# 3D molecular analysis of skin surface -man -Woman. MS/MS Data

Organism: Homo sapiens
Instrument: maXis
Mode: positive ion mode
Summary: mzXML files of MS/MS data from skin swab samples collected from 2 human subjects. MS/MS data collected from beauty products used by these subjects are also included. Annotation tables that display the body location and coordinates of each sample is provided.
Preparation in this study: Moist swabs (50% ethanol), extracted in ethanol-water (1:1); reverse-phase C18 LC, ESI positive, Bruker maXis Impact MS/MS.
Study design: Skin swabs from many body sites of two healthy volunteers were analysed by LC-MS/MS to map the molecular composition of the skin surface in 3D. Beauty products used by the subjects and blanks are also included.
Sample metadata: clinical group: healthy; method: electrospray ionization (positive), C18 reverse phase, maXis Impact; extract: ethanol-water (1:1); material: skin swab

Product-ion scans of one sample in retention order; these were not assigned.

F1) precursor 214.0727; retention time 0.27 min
strong (>30%): 152.032 127.039 140.023 131.000 155.029 164.986 125.982 174.989 103.019 116.067 154.049 199.035 153.065 160.992

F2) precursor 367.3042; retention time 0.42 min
strong (>30%): 160.134 218.179 323.268 336.197 182.084 166.087 365.284
medium (5-30%): 228.119 205.905 279.144 123.042 191.078 120.082 219.176

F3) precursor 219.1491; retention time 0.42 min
strong (>30%): 176.116 217.105 173.131 201.081 183.100 129.978 95.067 132.117 182.923 189.114 158.066 132.039 181.017 174.122

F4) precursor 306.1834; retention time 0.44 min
strong (>30%): 219.135 285.279 214.981 224.145 229.103 132.097 147.078 152.030 155.098 170.091 231.995 127.124 128.984 175.070

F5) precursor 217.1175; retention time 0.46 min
strong (>30%): 173.065 215.139 146.044 173.130 190.081 212.171 132.101 157.087 183.001 210.912 175.986 144.136 202.914 177.012

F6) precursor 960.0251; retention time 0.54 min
strong (>30%): 830.035 118.061 825.455 413.149 458.446 622.934 782.100 625.032 781.933 945.089 625.983 759.015 957.020 866.836

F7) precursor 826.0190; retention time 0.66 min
strong (>30%): 646.077 383.107 736.124 340.073 655.413 520.721 751.696 642.687 823.889 392.161 505.798 676.841 693.065 587.603

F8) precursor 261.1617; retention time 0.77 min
strong (>30%): 132.101 174.998 189.122 215.144 124.049 215.167 170.117 99.851 192.998 244.119 226.954 224.002
medium (5-30%): 216.120 198.113

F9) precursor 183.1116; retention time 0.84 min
strong (>30%): 141.959 165.070 165.096 181.073 123.100 126.089 163.942 136.025 155.071 144.990 152.959 153.095 155.036 170.060

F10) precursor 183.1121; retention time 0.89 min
strong (>30%): 141.960 97.969 160.087 165.058 137.023 145.005 114.976 139.050 114.955 143.957 163.019 181.074 142.961 124.049

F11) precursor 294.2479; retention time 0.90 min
strong (>30%): 160.133 294.245 102.092 142.126 244.020 182.084
medium (5-30%): 116.032 160.082 264.185 232.926 152.060 247.001 272.005 139.050

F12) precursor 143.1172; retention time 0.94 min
strong (>30%): 125.097 128.964 128.079 126.107 115.057 100.951 117.070

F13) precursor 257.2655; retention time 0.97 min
strong (>30%): 239.149 237.219 126.000 241.075 196.108 181.092 241.146 117.072 167.027 139.076 169.083 230.944 255.196 255.232

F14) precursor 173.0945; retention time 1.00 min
strong (>30%): 124.992 97.066 155.051 125.982 157.087 130.053 143.125 131.006 111.041 151.957 92.964 135.013 92.899

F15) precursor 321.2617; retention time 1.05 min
strong (>30%): 228.967 280.206 188.121 206.107 167.913 263.102 229.049 207.065 176.933 182.105 243.110 184.844 239.080 164.924

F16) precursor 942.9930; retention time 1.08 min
strong (>30%): 481.852 756.209 833.903 623.530 782.032 189.072 697.435 306.938 769.864 549.028 901.110
medium (5-30%): 652.853 719.625

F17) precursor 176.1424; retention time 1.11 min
strong (>30%): 158.004 132.028 114.090 147.001 124.095 141.095 120.041 158.119 159.074 128.952
medium (5-30%): 139.842 129.117

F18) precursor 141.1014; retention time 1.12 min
strong (>30%): 119.020 125.098 98.957 121.042 121.973 122.978 107.084
medium (5-30%): 110.972 138.991 85.034
weak (<5%): 81.910

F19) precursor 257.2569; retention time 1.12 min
strong (>30%): 219.129 239.148 142.041 216.053 197.030 201.997 149.098 237.219 221.229 218.029 220.915 199.136 236.166 255.724

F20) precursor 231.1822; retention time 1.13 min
strong (>30%): 229.117 229.158 183.111 184.120
medium (5-30%): 189.963 190.972 113.994 117.074 229.090 144.966 90.098 156.156 200.041 95.026

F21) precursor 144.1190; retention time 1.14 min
strong (>30%): 125.098 107.082 120.069 101.972 113.023

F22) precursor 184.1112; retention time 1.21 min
strong (>30%): 141.954 136.969 155.076 145.955 96.083 100.987 140.983 98.962 146.996 165.070 108.002 123.004 169.155 113.962

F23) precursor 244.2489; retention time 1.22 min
strong (>30%): 183.098 223.068 242.152 204.926 206.013 165.091 188.993 199.055
medium (5-30%): 219.014 183.831 197.038 151.036 212.110 216.184

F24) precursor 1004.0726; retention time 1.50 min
strong (>30%): 943.988 223.094 347.170 418.318 283.152 658.943 544.933 809.806 487.087 760.940 528.881 393.305
medium (5-30%): 780.881 858.921

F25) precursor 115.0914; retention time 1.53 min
strong (>30%): 81.112 113.102 115.091 96.084

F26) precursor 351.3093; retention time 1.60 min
strong (>30%): 293.212 160.132 221.018 161.096 216.867 349.164 188.927 310.235 258.945 303.060 227.218 305.263
medium (5-30%): 254.223

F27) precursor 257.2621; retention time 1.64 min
strong (>30%): 197.122 152.962 195.063 127.086 255.236 198.073 211.864 139.109 158.126 176.991 239.148 229.211 155.026 237.097

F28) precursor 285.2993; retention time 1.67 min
strong (>30%): 223.097 283.158 171.035 241.146 225.111 231.141 283.248 115.929 257.238 113.992 226.113 236.992
medium (5-30%): 269.242 197.041

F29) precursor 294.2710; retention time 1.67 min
strong (>30%): 160.132 142.124 175.820 139.043 209.078 211.100 233.002 227.023 252.024 162.993 121.967 188.067 125.121 165.016

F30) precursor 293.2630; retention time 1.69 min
strong (>30%): 139.039 160.135 205.097 164.003 247.057 120.084
medium (5-30%): 272.879 143.054 123.058 215.115 207.063 144.110 123.042 142.132

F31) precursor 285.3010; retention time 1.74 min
strong (>30%): 283.150 244.975 149.134 193.991 275.267 283.104 226.113 163.145 257.248 113.966 251.159 151.111 163.967 199.246

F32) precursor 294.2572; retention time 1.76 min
strong (>30%): 160.134 161.055 166.081 112.109 175.894 205.080 209.095 246.126 292.096 225.243 167.086 194.002 278.131 275.218

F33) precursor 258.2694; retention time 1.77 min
strong (>30%): 229.226 100.026 166.957 215.176 139.008 164.963 167.104 196.067
medium (5-30%): 185.001

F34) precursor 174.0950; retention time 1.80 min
strong (>30%): 138.124 158.120 127.074 107.084 114.090 115.040 137.100 145.017 131.937 172.064
medium (5-30%): 158.174

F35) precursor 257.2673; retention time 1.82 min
strong (>30%): 239.155 125.099 185.925 217.900 218.023 142.954 153.124 215.200 105.035 219.215 223.053 115.078 237.952 255.126

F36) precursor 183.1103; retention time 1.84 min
strong (>30%): 141.960 165.088 170.055 139.964 142.954 113.962 181.083 83.109 97.066 137.102 97.970

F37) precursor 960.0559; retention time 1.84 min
strong (>30%): 304.256 617.418 917.535 694.118 864.096 864.874 502.161 664.831 177.091 559.161 570.883 411.076 710.615 533.155

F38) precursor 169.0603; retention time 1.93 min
strong (>30%): 110.978 167.110 125.989 151.964 111.045 141.054 149.969 151.077 111.014 121.061 113.962
medium (5-30%): 139.076

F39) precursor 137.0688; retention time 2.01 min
strong (>30%): 113.964 135.010 109.097 110.097

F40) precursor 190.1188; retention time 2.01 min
strong (>30%): 144.105 149.962 154.039 172.098 106.876 161.204 159.031 142.980 190.119 167.972 148.986 127.074
medium (5-30%): 145.101 127.043

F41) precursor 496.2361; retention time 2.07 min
strong (>30%): 281.111 185.081 153.057 210.083 183.060 112.960 185.036 297.075 317.136 181.043 125.060 311.129 161.144 284.164

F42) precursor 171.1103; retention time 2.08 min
strong (>30%): 169.086 144.103 111.869 169.049 151.004 149.102 123.082 130.010

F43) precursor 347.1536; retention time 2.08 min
strong (>30%): 185.080 125.058 170.060 302.128 345.153 345.089 120.838 153.054 155.062 94.877 185.134
medium (5-30%): 186.085 255.053 314.222

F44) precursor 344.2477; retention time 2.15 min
strong (>30%): 327.200 185.080 153.058 328.216
medium (5-30%): 284.286 154.057 165.055 306.046 128.882 325.081 177.110 193.050 218.099 260.967

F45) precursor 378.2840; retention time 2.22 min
strong (>30%): 318.229
medium (5-30%): 199.131 106.049 286.796 109.010 250.097 298.119 165.057 319.269 199.153 200.140 259.035 268.071 288.051

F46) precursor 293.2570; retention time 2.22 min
strong (>30%): 160.133 251.072
medium (5-30%): 193.091 262.080 291.092 104.980 142.120 273.142 291.232 186.996 210.903 277.133 140.105 152.121

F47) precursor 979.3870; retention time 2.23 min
strong (>30%): 501.160 502.206
medium (5-30%): 501.100 560.903 690.719 937.048 494.179 641.114 164.917 487.126 502.167 581.180 462.917 686.463

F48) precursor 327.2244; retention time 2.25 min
strong (>30%): 325.160 177.118 187.824 325.203 272.159 240.130 267.293 214.048 325.048 268.077 222.016 281.242 286.291 133.089

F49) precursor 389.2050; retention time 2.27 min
strong (>30%): 387.180 137.058 385.431 323.060 170.026 91.114 256.068 284.194 303.118 191.072 251.121 211.108 371.218 249.110

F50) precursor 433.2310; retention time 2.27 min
strong (>30%): 373.125 268.064 257.144 404.961 378.206 243.137 113.072 195.068 375.143 295.195 400.210 225.108 271.083 305.062

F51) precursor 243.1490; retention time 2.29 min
strong (>30%): 132.104 197.128 171.975 212.992 169.088 208.103 139.108 179.089 241.106 129.095 109.066 198.132 110.066
medium (5-30%): 113.068

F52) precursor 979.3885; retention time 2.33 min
strong (>30%): 501.160 502.171 288.136 503.183 355.154
medium (5-30%): 317.139 207.134 319.906 971.032 441.166 328.982 706.822 363.013 278.137

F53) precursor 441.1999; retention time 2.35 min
strong (>30%): 223.029 151.104 303.049 290.099 162.092 393.107 237.066 310.112 363.165 426.239 271.070 279.117 282.987 218.128

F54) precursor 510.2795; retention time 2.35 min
strong (>30%): 281.134 359.205 295.150 251.102 465.082 237.124 389.195 114.100 211.075 395.150 284.143 191.015 508.253 203.110

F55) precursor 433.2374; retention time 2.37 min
strong (>30%): 302.132 284.136 394.059 352.410 185.792 203.260 301.126 150.081 231.166 373.126 395.083 177.054 257.136 357.099

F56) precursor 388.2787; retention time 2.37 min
strong (>30%): 371.226
medium (5-30%): 386.225 157.060 149.025 128.072 217.136 309.076 133.084 225.156 134.092 206.974 374.650 125.072 327.205

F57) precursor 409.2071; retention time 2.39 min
strong (>30%): 223.106 233.038 241.134 391.338 118.091 145.074 221.083 281.179 192.075 209.078 218.140 234.121 121.103 346.095

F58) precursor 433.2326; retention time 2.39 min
strong (>30%): 107.051 106.047 334.040 220.155 274.139 219.135 174.054 87.003 158.096 257.155 371.993 352.029 355.120 269.095

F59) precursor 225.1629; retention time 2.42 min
strong (>30%): 223.094 181.049 217.040 147.131 141.958 186.058 135.084 209.078 135.006 209.130 189.130 145.101 208.110 197.122

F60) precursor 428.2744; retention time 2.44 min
strong (>30%): 411.223 412.227
medium (5-30%): 243.134 192.117 341.116 161.068 250.047 251.065 178.113 281.133 265.046 406.493 111.049 217.110

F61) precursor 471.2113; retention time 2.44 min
strong (>30%): 455.277 455.240 283.118 469.207 236.163 108.040 455.172 377.986 469.164 315.137 179.078 331.181 240.066 414.274

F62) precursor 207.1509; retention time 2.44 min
strong (>30%): 123.079 205.083 111.982 175.116 185.055 187.097 95.083 188.094 149.099 170.011 115.055 110.066 124.079 150.095

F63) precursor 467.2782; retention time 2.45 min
strong (>30%): 464.700 281.139 225.087 450.208 107.049 114.064 410.189 253.219 129.108 282.141 409.196 296.952 283.155 397.214

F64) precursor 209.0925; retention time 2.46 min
strong (>30%): 207.141 193.149 147.078 165.014 206.885 189.124 207.105 90.032 141.092 169.119 125.092 135.080 153.095 176.050

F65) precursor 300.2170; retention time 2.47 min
strong (>30%): 239.238 246.094 207.128 292.078 250.148 285.121 239.133 255.158 245.162 287.060 201.141 249.066 217.136 145.067

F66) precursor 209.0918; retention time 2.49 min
strong (>30%): 193.089 199.251 167.077 190.965 191.141 161.938 168.998 191.073 136.857 166.118 193.108

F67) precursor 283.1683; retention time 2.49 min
strong (>30%): 281.143 259.077 151.038 250.856 245.231 249.148 128.982 251.083 178.150 103.078 135.004 236.142 247.130 209.078

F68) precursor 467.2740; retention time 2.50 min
strong (>30%): 206.067 421.699 128.102 305.107 408.015 189.048 267.150 419.108 167.071 173.079 283.145 288.082 282.998 322.121

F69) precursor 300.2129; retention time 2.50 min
strong (>30%): 239.127 270.138 159.061 143.087 213.042 193.138 169.104 246.223 258.244 147.001 298.126 116.080 173.071 208.009

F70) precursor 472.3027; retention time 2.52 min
strong (>30%): 455.251 456.258 455.300
medium (5-30%): 267.195 168.980 177.115 111.045 470.747 185.901 133.084 263.067 199.088 158.976 247.104

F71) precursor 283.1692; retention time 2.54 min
strong (>30%): 281.138 203.064 194.061 239.083 193.086 207.065 260.093 227.077 281.099 247.129 209.069 242.087 251.082 116.909

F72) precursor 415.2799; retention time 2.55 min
strong (>30%): 177.109 317.689 413.267 231.083 184.903 306.286 176.097 251.102 133.085 299.037 199.142 413.180 216.123 124.051

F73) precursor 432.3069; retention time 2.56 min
strong (>30%): 415.254
medium (5-30%): 221.139 327.200 416.260 371.220 133.085 104.044 221.054 309.188 269.174 125.104 237.069 360.069 268.156

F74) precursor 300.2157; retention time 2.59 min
strong (>30%): 149.061 245.121 257.252 185.055 137.062 193.141 216.123 145.063 202.107 289.073 259.276 165.086 233.130 153.100

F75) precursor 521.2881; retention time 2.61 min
strong (>30%): 209.110 512.953 329.073 519.709 250.000 149.059 512.615 137.060 202.124 378.137 339.189 510.199 321.129 365.060

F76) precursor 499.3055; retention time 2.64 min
strong (>30%): 271.096 349.198 155.070 474.000 99.952 214.844 497.256 177.116 272.117 283.162 447.253 305.155 237.097 243.121

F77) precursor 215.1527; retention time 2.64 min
strong (>30%): 172.132 197.127 188.993 83.976 127.128 174.990 138.094 154.125 206.056 137.090 156.079 195.110 213.080 199.136

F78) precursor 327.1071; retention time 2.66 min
strong (>30%): 175.044 147.048 189.053 217.050 285.280 182.052 116.889 181.052 205.050 228.107 266.052 253.137 309.188 88.901

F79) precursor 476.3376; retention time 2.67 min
strong (>30%): 459.281
medium (5-30%): 460.285 265.157 133.086 221.137 177.114 283.175 461.279 321.942 227.074 325.053 346.696 333.735 386.671

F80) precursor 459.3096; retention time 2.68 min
strong (>30%): 133.088 177.116 415.248 305.097 434.894 219.127 265.166 346.203 456.254
medium (5-30%): 149.068 233.115 414.950 423.266 441.263

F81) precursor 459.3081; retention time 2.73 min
strong (>30%): 177.113 133.086 221.136 309.187 201.017 265.164 440.256 152.045 279.148 176.943 257.142 281.093 133.043 178.118

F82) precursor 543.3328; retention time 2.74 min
strong (>30%): 217.105 177.112 133.083 305.162 219.123 541.206 349.182 199.097 112.054 207.031 499.192 116.073 174.122 175.092

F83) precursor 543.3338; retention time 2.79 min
strong (>30%): 541.260 349.180 499.274 133.087 111.046 350.186 541.188 455.265 486.012 225.081 82.108 217.102 239.151 305.158

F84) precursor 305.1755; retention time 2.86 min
strong (>30%): 258.083 186.089 155.096 197.112 207.080 262.077 278.085 299.302 249.085 278.114 189.012 243.111 289.110 294.167

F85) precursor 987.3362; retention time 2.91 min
strong (>30%): 505.134 506.133
medium (5-30%): 507.138 343.097 519.146 386.980 719.689 209.081 508.133 175.061 823.369 177.054 324.174 197.214

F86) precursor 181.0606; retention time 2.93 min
strong (>30%): 123.018 110.041 124.126 141.958 107.047 142.027 122.088 91.055 104.976
medium (5-30%): 85.060

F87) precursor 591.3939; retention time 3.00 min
strong (>30%): 133.087 177.112 265.167 121.072 113.072 549.250 249.069 544.210 584.303 319.124 244.094 328.109 547.347 219.120

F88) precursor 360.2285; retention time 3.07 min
strong (>30%): 133.086 177.113 241.136 357.719 338.197 261.132 349.689 263.149 197.115 349.186 219.123 351.205 99.045 308.177

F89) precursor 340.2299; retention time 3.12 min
strong (>30%): 177.110 243.150 133.086 155.100 221.142 199.124 181.051 287.184 108.923 178.961 338.162 242.037 134.087 216.129

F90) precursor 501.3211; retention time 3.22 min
strong (>30%): 490.262 209.104 239.142 184.101 254.142 133.096 219.182 178.113 415.255 404.722 475.153 205.086 258.760 309.048

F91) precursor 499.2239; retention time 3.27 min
strong (>30%): 471.240 229.056 283.148 151.039 456.716 496.188 150.957 441.305 471.741 101.939 212.049 445.218 272.176 153.054
